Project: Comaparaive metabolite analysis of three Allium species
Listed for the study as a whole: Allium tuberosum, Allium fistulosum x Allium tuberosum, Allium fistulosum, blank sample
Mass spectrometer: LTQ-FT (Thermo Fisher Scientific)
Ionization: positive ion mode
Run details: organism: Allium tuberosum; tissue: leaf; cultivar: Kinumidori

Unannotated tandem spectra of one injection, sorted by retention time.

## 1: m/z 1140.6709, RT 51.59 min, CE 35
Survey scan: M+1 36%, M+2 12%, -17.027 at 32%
# > 30 %
1082.631, 1081.579, 1122.625, 1121.631
# 5–30 %
1083.695
# ≤ 5 %
1011.592, 1010.585, 1123.825, 1053.625, 1054.680, 1111.595, 1112.630

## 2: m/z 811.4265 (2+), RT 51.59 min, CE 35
# > 30 %
736.605, 680.081
# 5–30 %
737.568, 1164.607, 722.621, 681.019, 1165.556, 787.889, 793.198, 788.514, 666.566, 1221.573, 1065.524, 665.754

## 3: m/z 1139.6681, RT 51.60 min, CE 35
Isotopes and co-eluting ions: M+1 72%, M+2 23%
# > 30 %
1081.574, 1121.625
# 5–30 %
1082.667
# ≤ 5 %
1010.540, 1122.702, 1053.524, 1111.721

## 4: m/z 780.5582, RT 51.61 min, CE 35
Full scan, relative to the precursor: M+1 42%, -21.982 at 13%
# > 30 %
500.382, 518.392, 502.400, 597.569, 697.134
# 5–30 %
744.695, 721.608, 520.302, 744.063, 667.483, 763.669, 481.538, 723.494, 516.456

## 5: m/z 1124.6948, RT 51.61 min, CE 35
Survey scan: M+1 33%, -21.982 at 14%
# > 30 %
1066.691, 1065.647
# 5–30 %
1106.652, 1105.611, 994.658, 1067.642, 995.628
# ≤ 5 %
1038.732, 1095.570, 1096.780, 1037.752, 863.471, 864.521, 1062.675

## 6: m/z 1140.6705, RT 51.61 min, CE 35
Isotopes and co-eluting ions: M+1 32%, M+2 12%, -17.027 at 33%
# > 30 %
1081.653, 1082.635, 1121.637, 1122.625
# ≤ 5 %
1083.633, 1010.571, 1011.608, 1111.629, 1053.588, 1054.729, 1112.715, 1123.737

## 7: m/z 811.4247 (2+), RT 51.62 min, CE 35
# > 30 %
736.583
# 5–30 %
679.839, 680.543, 788.152, 1164.611, 737.540, 722.618, 1165.537, 666.069, 801.741, 1065.526, 1221.593, 793.189
# ≤ 5 %
794.126

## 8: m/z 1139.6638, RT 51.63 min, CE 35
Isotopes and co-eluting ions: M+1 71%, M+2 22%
# > 30 %
1081.615, 1121.596
# 5–30 %
1082.671
# ≤ 5 %
1010.484, 1053.639, 1122.687, 1111.610

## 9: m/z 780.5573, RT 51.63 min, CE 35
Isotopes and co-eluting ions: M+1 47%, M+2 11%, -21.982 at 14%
# > 30 %
520.314, 502.218, 597.452, 721.357
# 5–30 %
744.893, 762.492, 500.218, 431.767, 572.572, 440.162, 406.369, 283.158, 506.796, 425.370

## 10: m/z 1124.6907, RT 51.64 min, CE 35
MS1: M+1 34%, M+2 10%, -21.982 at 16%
# > 30 %
1066.615, 1065.621
# 5–30 %
1106.656, 1105.643, 995.603, 1067.620
# ≤ 5 %
994.660, 1038.686, 1096.781, 864.524, 1095.642

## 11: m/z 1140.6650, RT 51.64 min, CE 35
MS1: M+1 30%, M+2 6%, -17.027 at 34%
# > 30 %
1081.575, 1082.629, 1122.622, 1121.584
# 5–30 %
1010.585
# ≤ 5 %
1083.728, 1011.714, 1123.642, 1054.723, 1112.685, 1053.579, 1111.543

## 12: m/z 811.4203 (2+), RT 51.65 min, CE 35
# > 30 %
736.596, 680.096
# 5–30 %
1164.552, 737.573, 787.880, 722.646, 1165.593, 666.011, 681.047, 788.634, 1065.487, 802.043, 1221.604, 1222.633
